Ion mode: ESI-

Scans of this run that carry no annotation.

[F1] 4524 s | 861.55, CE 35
> 40 %: 792.28; 800.43; 814.44; 815.54; 816.45; 824.15. 10–40 %: 551.89; 730.72; 766.49; 768.55; 769.33; 775.30; 791.52; 793.19; 797.10; 799.46; 801.38; 802.09; 803.51; 812.49; 813.25; 821.68; 822.98; 825.25; 841.12; 842.24; 843.83; 847.44.

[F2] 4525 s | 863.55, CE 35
> 40 %: 726.83; 794.31; 795.43; 815.77; 816.65; 825.03; 844.85; 846.75. 10–40 %: 509.49; 534.86; 553.50; 568.72; 610.98; 618.35; 620.94; 623.29; 681.10; 696.15; 725.55; 749.29; 776.30; 793.31; 801.83; 810.28; 814.67; 826.94; 843.78; 863.41.

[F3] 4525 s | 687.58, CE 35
> 40 %: 641.55.

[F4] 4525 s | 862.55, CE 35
> 40 %: 792.12; 793.45; 794.48; 814.29; 815.29; 817.04; 843.83; 860.57. 10–40 %: 343.08; 622.97; 719.37; 724.24; 738.29; 763.77; 764.59; 765.31; 766.36; 769.30; 800.29; 801.54; 816.17; 818.51; 827.17; 829.26; 842.29; 844.56; 845.77; 849.25.

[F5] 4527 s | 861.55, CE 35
> 40 %: 792.14; 793.03; 793.99; 800.32; 813.07; 814.23; 815.17; 815.95; 841.00; 841.89. 10–40 %: 285.76; 305.94; 537.32; 579.28; 590.12; 632.84; 692.20; 706.38; 708.36; 715.74; 770.57; 775.02; 776.04; 816.60; 817.51; 824.39; 832.97; 845.81.

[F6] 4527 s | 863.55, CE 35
> 40 %: 794.07; 795.23; 815.58; 816.86. 10–40 %: 281.07; 530.80; 533.10; 607.12; 611.40; 621.91; 624.07; 635.07; 639.77; 712.35; 726.68; 727.72; 747.36; 749.50; 775.09; 776.23; 804.12; 817.56; 819.33; 825.40; 844.44; 845.16; 846.56; 849.59.

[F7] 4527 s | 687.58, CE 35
> 40 %: 641.52.

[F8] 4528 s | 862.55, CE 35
> 40 %: 793.23; 794.28; 815.42; 816.59; 824.31; 825.15; 829.48. 10–40 %: 308.32; 383.73; 598.20; 605.31; 626.38; 644.68; 661.38; 683.46; 705.23; 719.54; 724.45; 725.25; 746.83; 792.21; 799.79; 802.66; 843.34; 844.46; 846.31; 849.72; 860.23.

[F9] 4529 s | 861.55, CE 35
> 40 %: 792.07; 792.69; 800.09; 814.15; 815.47. 10–40 %: 548.52; 577.17; 592.17; 605.24; 706.70; 714.65; 730.40; 762.47; 763.26; 764.13; 768.01; 772.40; 791.25; 801.04; 802.06; 810.22; 816.61; 825.47; 828.11; 839.06; 841.66; 845.23; 861.61.

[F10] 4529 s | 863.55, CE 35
> 40 %: 657.04; 719.39; 750.43; 793.33; 815.45; 817.30; 818.37; 825.24; 844.39; 861.69. 10–40 %: 535.06; 581.26; 595.41; 607.09; 621.71; 626.60; 654.23; 671.16; 705.54; 710.81; 726.89; 794.27; 794.90; 816.37; 830.41; 845.08; 848.68; 849.53.

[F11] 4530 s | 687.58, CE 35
> 40 %: 641.49.

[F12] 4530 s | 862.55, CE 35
> 40 %: 624.03; 792.30; 794.33; 800.68; 815.55; 816.38; 843.16; 844.70; 860.14. 10–40 %: 262.20; 459.94; 531.16; 601.68; 701.98; 705.30; 725.93; 740.44; 742.48; 764.85; 772.52; 773.44; 793.73; 796.23; 797.09; 817.43; 827.33; 829.56; 860.93.

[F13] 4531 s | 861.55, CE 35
> 40 %: 793.62; 800.19; 813.38; 814.15; 814.96; 815.60; 824.58. 10–40 %: 467.87; 706.45; 708.60; 721.79; 724.67; 730.73; 751.30; 761.42; 768.41; 769.73; 772.67; 776.91; 791.72; 792.92; 799.25; 801.45; 826.50; 843.27; 844.27; 859.34; 861.34.

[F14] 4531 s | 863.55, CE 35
> 40 %: 815.33; 816.52; 845.39. 10–40 %: 354.69; 551.66; 607.32; 611.02; 621.62; 635.28; 640.98; 701.59; 721.66; 725.52; 726.45; 727.26; 734.66; 772.22; 793.56; 794.41; 800.90; 817.37; 818.46; 825.40; 843.75; 849.48; 850.13; 861.51; 863.72.

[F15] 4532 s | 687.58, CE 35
> 40 %: 641.54.

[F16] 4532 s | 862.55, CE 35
> 40 %: 792.37; 815.35; 816.38; 843.21; 846.36. 10–40 %: 270.13; 277.01; 513.24; 531.08; 551.21; 557.67; 575.16; 624.05; 649.19; 707.42; 708.41; 726.38; 764.33; 793.20; 794.43; 796.21; 800.27; 802.63; 817.25; 825.78; 844.03; 845.43; 860.56.

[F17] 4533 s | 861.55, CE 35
> 40 %: 791.30; 792.42; 814.44; 815.57; 816.39. 10–40 %: 595.88; 609.32; 616.66; 706.63; 765.32; 775.12; 779.65; 793.36; 799.62; 801.22; 807.36; 813.22; 817.70; 823.60; 824.52; 841.42; 842.36; 843.33; 844.65; 845.27; 847.55; 852.45; 861.41.

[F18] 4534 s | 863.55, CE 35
> 40 %: 621.92; 725.43; 793.50; 815.52; 816.71; 818.49; 824.43; 846.32. 10–40 %: 265.03; 530.01; 530.81; 532.22; 579.43; 591.13; 591.86; 594.00; 609.24; 664.30; 726.14; 761.71; 775.48; 783.30; 808.73; 842.05; 844.17; 847.46; 861.70; 863.87.

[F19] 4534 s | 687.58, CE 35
> 40 %: 641.55.

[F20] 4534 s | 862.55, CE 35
> 40 %: 815.56; 816.54. 10–40 %: 341.00; 592.55; 622.90; 642.14; 663.36; 691.53; 693.12; 706.52; 725.51; 733.78; 738.51; 747.31; 768.36; 770.07; 794.15; 800.23; 803.41; 814.73; 817.57; 824.80; 827.25; 831.51; 839.74; 842.67; 844.22; 849.26.

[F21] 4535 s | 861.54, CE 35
> 40 %: 764.31; 792.43; 800.23; 814.22; 815.78; 816.81. 10–40 %: 338.96; 575.86; 605.34; 607.24; 708.47; 712.94; 730.78; 766.17; 770.55; 773.39; 791.54; 794.60; 796.35; 801.51; 803.55; 805.47; 813.11; 815.01; 822.20; 824.31; 841.20; 844.69.

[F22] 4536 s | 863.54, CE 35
> 40 %: 301.85; 591.51; 621.95; 677.44; 703.44; 793.44; 794.50; 801.18; 815.71; 817.18; 824.60; 825.43; 846.65; 861.59. 10–40 %: 511.86; 535.06; 607.17; 733.07; 768.05; 769.50; 772.16; 773.14; 773.98; 789.28; 842.12; 845.44; 847.61; 849.31.

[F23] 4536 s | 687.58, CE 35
> 40 %: 641.50. ≤ 10 %: 642.37.

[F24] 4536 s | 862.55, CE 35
> 40 %: 725.77; 792.65; 815.31; 816.48. 10–40 %: 410.96; 552.34; 553.28; 593.64; 608.71; 609.36; 623.80; 638.19; 691.39; 710.96; 747.10; 748.03; 764.45; 768.46; 800.49; 807.75; 814.33; 817.54; 829.54; 842.68; 844.43; 845.34; 849.44; 862.74.

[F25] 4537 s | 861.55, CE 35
> 40 %: 764.56; 792.39; 794.96; 805.01; 814.25; 815.37; 824.38; 845.56; 847.38; 861.46. 10–40 %: 321.31; 491.62; 576.01; 609.09; 705.58; 706.59; 723.60; 768.44; 786.71; 793.80; 799.21; 800.49; 812.93; 817.28; 841.02; 842.42; 844.88; 859.83.

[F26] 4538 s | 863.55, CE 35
> 40 %: 635.43; 793.91; 794.65; 801.36; 815.21; 816.56. 10–40 %: 302.29; 535.21; 568.19; 591.81; 594.27; 599.42; 636.41; 643.77; 720.09; 725.75; 748.32; 760.95; 765.32; 775.30; 790.35; 807.97; 824.31; 843.02; 847.51; 850.44; 859.26; 861.35.

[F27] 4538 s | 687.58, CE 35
> 40 %: 641.52.

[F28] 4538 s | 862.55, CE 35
> 40 %: 725.73; 815.69. 10–40 %: 552.29; 600.28; 620.94; 649.52; 691.19; 724.86; 727.05; 764.39; 778.99; 792.35; 793.35; 794.47; 798.06; 800.35; 802.87; 814.24; 816.60; 824.62; 842.40; 843.63; 845.40; 849.16; 860.55. ≤ 10 %: 531.45; 608.56; 765.43.

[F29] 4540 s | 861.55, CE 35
> 40 %: 791.82; 813.24; 815.39; 841.97. 10–40 %: 572.27; 577.35; 579.32; 730.58; 734.50; 771.13; 774.42; 792.65; 793.56; 800.55; 801.57; 803.67; 805.39; 809.59; 810.29; 810.97; 814.25; 816.46; 817.50; 824.59; 842.68; 844.21; 845.30; 861.80.

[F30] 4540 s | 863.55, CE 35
> 40 %: 793.38; 795.70; 815.82; 817.70. 10–40 %: 301.98; 446.44; 549.33; 552.94; 592.26; 593.03; 617.74; 622.80; 639.90; 641.55; 662.41; 672.05; 675.60; 709.94; 719.19; 727.07; 778.84; 794.47; 799.98; 816.91; 829.54; 831.29; 844.98; 847.68.
